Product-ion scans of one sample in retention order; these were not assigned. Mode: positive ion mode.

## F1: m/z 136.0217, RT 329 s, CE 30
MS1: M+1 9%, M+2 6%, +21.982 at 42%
Peak m/z,Abund [%]
51.7053,51
58.9439,48
68.3665,42
69.1940,51
87.7140,43
94.2409,46
109.9244,46
136.0218,100

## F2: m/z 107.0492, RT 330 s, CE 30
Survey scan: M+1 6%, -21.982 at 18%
Peak m/z,Abund [%]
56.4869,66
70.6014,100

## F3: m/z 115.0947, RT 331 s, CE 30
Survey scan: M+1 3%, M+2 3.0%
Peak m/z,Abund [%]
61.8044,100
91.8901,76
93.0875,95
102.8073,81
103.8012,82

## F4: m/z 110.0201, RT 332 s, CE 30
Peak m/z,Abund [%]
50.7253,76
53.3838,87
65.3529,84
67.0689,76
70.6012,100
94.4594,95

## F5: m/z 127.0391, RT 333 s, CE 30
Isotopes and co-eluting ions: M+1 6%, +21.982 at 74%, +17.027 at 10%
Peak m/z,Abund [%]
66.5735,100
70.6000,80
79.2695,85

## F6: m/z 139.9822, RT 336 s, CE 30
Peak m/z,Abund [%]
57.0693,17
59.3523,20
68.4726,100
97.4258,38
99.2166,22
116.9663,55
139.9822,49

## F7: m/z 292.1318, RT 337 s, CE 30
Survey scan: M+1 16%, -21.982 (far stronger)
Peak m/z,Abund [%]
61.9699,3
70.0657,5
84.0811,3
86.0967,4
103.0392,4
123.0529,9
169.0577,5
211.2334,3
275.1049,10
292.1314,100

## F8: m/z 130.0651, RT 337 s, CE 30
Peak m/z,Abund [%]
56.0620,78
78.9704,83
87.0965,100
112.1342,86

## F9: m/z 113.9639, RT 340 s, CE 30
Peak m/z,Abund [%]
62.7774,13
68.0205,100
97.2195,13
97.4211,19
97.4264,25
100.6296,13

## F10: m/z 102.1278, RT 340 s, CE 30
Peak m/z,Abund [%]
70.6027,100
84.5837,95
96.8476,71

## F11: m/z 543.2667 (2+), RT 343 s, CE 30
Peak m/z,Abund [%]
110.0714,36
195.0880,9
279.1342,100
280.1376,13
336.2032,5
439.1584,5
510.1948,4
708.3324,8
807.3991,42
808.3995,16

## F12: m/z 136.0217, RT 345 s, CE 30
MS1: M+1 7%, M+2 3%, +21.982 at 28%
Peak m/z,Abund [%]
61.5299,41
80.0078,37
83.6875,39
95.6222,43
129.8536,44
136.0221,100

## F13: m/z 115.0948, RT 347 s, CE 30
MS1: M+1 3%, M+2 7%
Peak m/z,Abund [%]
59.1786,18
68.0540,100
97.4213,44
97.4277,38

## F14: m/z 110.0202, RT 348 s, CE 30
Peak m/z,Abund [%]
51.8188,23
52.5309,23
64.3849,24
68.0933,99
68.0973,50
68.7281,27
85.0265,25
87.3486,24
97.4232,100

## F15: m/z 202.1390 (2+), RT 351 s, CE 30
Peak m/z,Abund [%]
110.0601,16
124.0756,14
125.0837,49
126.0915,33
139.5968,100
140.0989,18
180.1015,10
195.1130,25
196.1201,11
261.1601,11

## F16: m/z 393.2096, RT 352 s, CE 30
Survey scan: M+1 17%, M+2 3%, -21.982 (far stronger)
Peak m/z,Abund [%]
70.0657,1
86.0967,1
116.0708,1
149.0232,1
150.0267,1
151.0287,1
393.2092,100

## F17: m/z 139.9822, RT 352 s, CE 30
Peak m/z,Abund [%]
63.0263,32
90.0910,38
99.1100,38
116.9659,76
139.9822,100

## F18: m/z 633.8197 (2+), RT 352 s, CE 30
Peak m/z,Abund [%]
110.0713,16
159.0764,13
187.0716,13
187.1076,100
288.1561,7
300.1553,11
896.4407,7
1062.5100,9
1080.5315,25
1081.5360,10

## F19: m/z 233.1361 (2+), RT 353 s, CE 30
Peak m/z,Abund [%]
60.0813,11
62.9905,38
68.7390,11
85.0285,41
97.4236,8
162.1126,14
188.6114,100
189.1130,22
215.1097,18
314.2326,19

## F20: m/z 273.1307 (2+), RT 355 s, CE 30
Peak m/z,Abund [%]
60.0814,9
86.0966,100
127.0324,10
186.1059,45
187.1085,4
203.0822,10
230.0964,14
273.1296,9
388.1800,10
432.1694,4

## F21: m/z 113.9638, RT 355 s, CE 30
Peak m/z,Abund [%]
52.5256,92
58.3180,100
91.3039,82

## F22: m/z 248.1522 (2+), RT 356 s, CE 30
Peak m/z,Abund [%]
58.0657,18
84.0809,18
112.1120,31
155.1177,48
225.0911,100
226.0939,16
229.2012,23
239.6386,87
240.1408,30
248.1509,36

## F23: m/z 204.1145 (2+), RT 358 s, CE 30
Peak m/z,Abund [%]
58.9956,52
60.0450,18
60.0814,12
68.5364,13
85.0285,100
86.9900,56
105.0005,21
181.1115,16
244.1544,40
286.2012,33

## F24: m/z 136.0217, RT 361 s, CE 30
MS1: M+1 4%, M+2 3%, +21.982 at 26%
Peak m/z,Abund [%]
50.5953,26
80.7716,26
81.7116,31
97.4249,28
103.4070,27
103.8164,27
105.5939,26
108.3560,25
136.0215,100

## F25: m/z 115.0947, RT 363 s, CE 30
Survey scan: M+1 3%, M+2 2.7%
Peak m/z,Abund [%]
57.7356,24
68.2413,44
68.2453,100
69.8062,23
97.4219,57
109.2823,24

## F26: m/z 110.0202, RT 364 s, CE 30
Peak m/z,Abund [%]
57.4367,100
58.6770,87
72.1580,92

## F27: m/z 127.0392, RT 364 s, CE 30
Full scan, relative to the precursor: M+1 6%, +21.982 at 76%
Peak m/z,Abund [%]
64.9834,33
68.3537,63
68.3575,74
73.7754,31
78.2812,31
84.0473,35
97.4247,100

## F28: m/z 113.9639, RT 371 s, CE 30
Peak m/z,Abund [%]
61.7202,13
66.6958,12
68.0437,100
97.4209,16
97.4264,44

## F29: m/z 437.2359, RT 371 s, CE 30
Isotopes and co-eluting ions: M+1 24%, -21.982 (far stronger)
Peak m/z,Abund [%]
86.0967,1
136.0757,1
194.0811,1
437.2359,100

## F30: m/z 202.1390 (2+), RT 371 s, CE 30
Peak m/z,Abund [%]
86.0966,11
123.0916,10
124.0758,15
125.0836,57
126.0917,29
139.5968,100
140.0992,13
180.1020,8
195.1125,21
279.1944,9

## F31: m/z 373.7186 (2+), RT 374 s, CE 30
Peak m/z,Abund [%]
70.0656,41
84.0810,25
86.0967,100
103.0391,29
116.0705,50
128.1069,50
129.1021,43
226.1184,22
313.6978,90
314.1975,25

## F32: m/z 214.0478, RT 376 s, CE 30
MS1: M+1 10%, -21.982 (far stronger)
Peak m/z,Abund [%]
69.0703,31
95.0492,28
114.9852,21
141.0006,61
141.0563,20
143.1683,24
158.0274,39
159.0209,22
196.1332,64
214.0474,100

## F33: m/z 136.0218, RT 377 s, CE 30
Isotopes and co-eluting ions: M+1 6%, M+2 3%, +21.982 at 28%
Peak m/z,Abund [%]
69.1672,27
72.3390,30
72.5873,33
72.9381,28
77.9038,30
84.6682,29
97.4235,35
114.3222,32
136.0214,100

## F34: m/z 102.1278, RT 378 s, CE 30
Peak m/z,Abund [%]
56.2362,87
60.0378,88
87.3511,84
97.4249,100

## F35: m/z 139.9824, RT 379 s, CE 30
Peak m/z,Abund [%]
56.9585,26
98.9665,29
116.9660,100
139.9822,59

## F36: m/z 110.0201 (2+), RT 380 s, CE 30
Peak m/z,Abund [%]
50.7788,94
58.4514,86
60.0649,92
66.4875,80
97.4246,100
106.8629,95

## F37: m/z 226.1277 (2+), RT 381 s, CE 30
Peak m/z,Abund [%]
58.9956,83
68.2510,36
85.0286,100
86.9900,89
97.4227,25
105.0008,47
114.0916,26
162.1128,55
270.1710,25
330.2278,84

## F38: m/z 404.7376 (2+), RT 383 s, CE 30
Peak m/z,Abund [%]
86.0965,100
110.0714,9
132.1018,61
214.0471,19
221.1035,9
248.1139,11
249.0981,28
266.1245,10
387.2451,8
677.3722,21

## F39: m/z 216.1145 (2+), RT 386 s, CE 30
Peak m/z,Abund [%]
55.0549,9
60.0814,12
68.0637,9
79.0546,11
85.0286,24
86.9901,7
107.0491,100
149.0960,7
155.6041,10
162.1125,97

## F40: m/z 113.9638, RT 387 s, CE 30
Peak m/z,Abund [%]
63.5306,15
67.9698,39
67.9737,100
97.4268,44

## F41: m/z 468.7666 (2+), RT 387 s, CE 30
Peak m/z,Abund [%]
67.9675,40
67.9716,43
86.0965,100
97.4256,36
103.0389,50
110.0714,34
132.1019,58
403.2192,26
468.7669,17
771.9610,18

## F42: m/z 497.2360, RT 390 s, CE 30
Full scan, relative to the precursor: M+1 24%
Peak m/z,Abund [%]
84.0041,4
86.0968,5
87.0443,17
89.0599,5
497.2361,100

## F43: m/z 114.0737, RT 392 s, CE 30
Peak m/z,Abund [%]
54.5071,25
68.7216,100
71.3118,24
94.6781,38
97.4248,74

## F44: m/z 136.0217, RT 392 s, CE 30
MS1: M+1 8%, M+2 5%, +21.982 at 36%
Peak m/z,Abund [%]
51.7788,35
79.2718,48
114.1473,50
136.0215,100

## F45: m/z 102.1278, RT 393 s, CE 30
Peak m/z,Abund [%]
53.6237,29
64.3395,30
68.6265,100
77.2071,31
90.2422,28
97.4218,44
97.4270,48

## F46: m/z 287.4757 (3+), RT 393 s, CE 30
Peak m/z,Abund [%]
68.8888,33
86.0965,100
97.4238,21
111.1174,12
114.0913,21
130.0653,12
157.0753,20
191.0121,16
203.0813,77
796.2930,12

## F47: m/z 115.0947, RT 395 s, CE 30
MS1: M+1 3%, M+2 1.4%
Peak m/z,Abund [%]
67.0715,12
67.8576,100
70.6756,11
92.1948,12
92.9003,11
97.4207,29
97.4273,35
101.5528,12
108.4169,11

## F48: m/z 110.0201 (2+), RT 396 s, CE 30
Peak m/z,Abund [%]
52.9784,91
55.9740,82
58.8861,79
59.5832,83
70.9856,92
72.9111,94
73.8613,85
122.2692,100
204.2695,82
213.3629,99

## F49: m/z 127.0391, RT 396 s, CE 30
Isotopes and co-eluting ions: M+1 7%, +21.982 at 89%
Peak m/z,Abund [%]
63.7490,49
69.7764,100
74.1407,46
81.0905,47
82.7604,45
85.5892,43
90.3301,41
97.4251,74
117.0967,46

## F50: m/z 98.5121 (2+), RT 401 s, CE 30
Peak m/z,Abund [%]
55.0548,18
57.9354,10
69.8312,12
70.0655,13
72.9375,14
79.0545,36
81.0702,100
87.0041,16
113.9639,9
131.9741,16

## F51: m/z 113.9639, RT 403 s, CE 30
Peak m/z,Abund [%]
51.9464,12
57.3641,13
65.6652,11
67.9056,100
84.6417,13
88.8547,12
92.7169,12
97.4221,38
97.4282,27
111.1914,12

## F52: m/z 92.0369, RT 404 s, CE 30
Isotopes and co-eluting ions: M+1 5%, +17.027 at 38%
Peak m/z,Abund [%]
52.0187,14
54.7842,11
63.4542,11
67.1525,12
67.8715,100
81.2292,13
89.0023,27

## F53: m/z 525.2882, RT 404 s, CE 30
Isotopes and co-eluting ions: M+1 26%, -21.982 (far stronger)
Peak m/z,Abund [%]
70.0655,1
86.0965,1
102.0554,1
525.2880,100

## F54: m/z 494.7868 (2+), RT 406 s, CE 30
Peak m/z,Abund [%]
84.0808,19
86.0965,85
129.1021,36
173.1284,100
201.1233,36
203.1391,15
485.7819,21
786.4393,11
788.4498,24
789.4605,11

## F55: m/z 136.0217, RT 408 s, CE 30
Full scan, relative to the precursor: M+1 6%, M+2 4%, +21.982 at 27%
Peak m/z,Abund [%]
55.1720,34
61.7655,26
92.3849,28
136.0216,100

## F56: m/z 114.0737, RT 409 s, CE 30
Peak m/z,Abund [%]
50.6315,24
60.4080,25
62.4619,26
68.0615,100
68.0655,59
85.5882,25
97.4230,93
97.4289,26
100.8164,25

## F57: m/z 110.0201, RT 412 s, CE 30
Peak m/z,Abund [%]
51.3457,64
57.0625,72
57.6789,77
71.1938,74
97.4215,100
107.1129,71

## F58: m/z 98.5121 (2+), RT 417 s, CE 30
Peak m/z,Abund [%]
55.0548,13
57.9354,14
69.8323,10
70.0655,16
71.0496,10
72.9377,9
79.0546,39
81.0702,100
87.0040,23
113.9635,11

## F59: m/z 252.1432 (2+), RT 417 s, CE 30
Peak m/z,Abund [%]
59.0498,22
60.0814,30
81.0704,23
85.0287,100
98.9843,81
161.6046,44
162.1130,25
182.6287,32
338.2329,21
367.3780,17

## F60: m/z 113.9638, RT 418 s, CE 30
Peak m/z,Abund [%]
55.4155,91
89.7399,100
111.4063,92

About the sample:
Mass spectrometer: Thermo Scientific Q Exactive Plus
Repository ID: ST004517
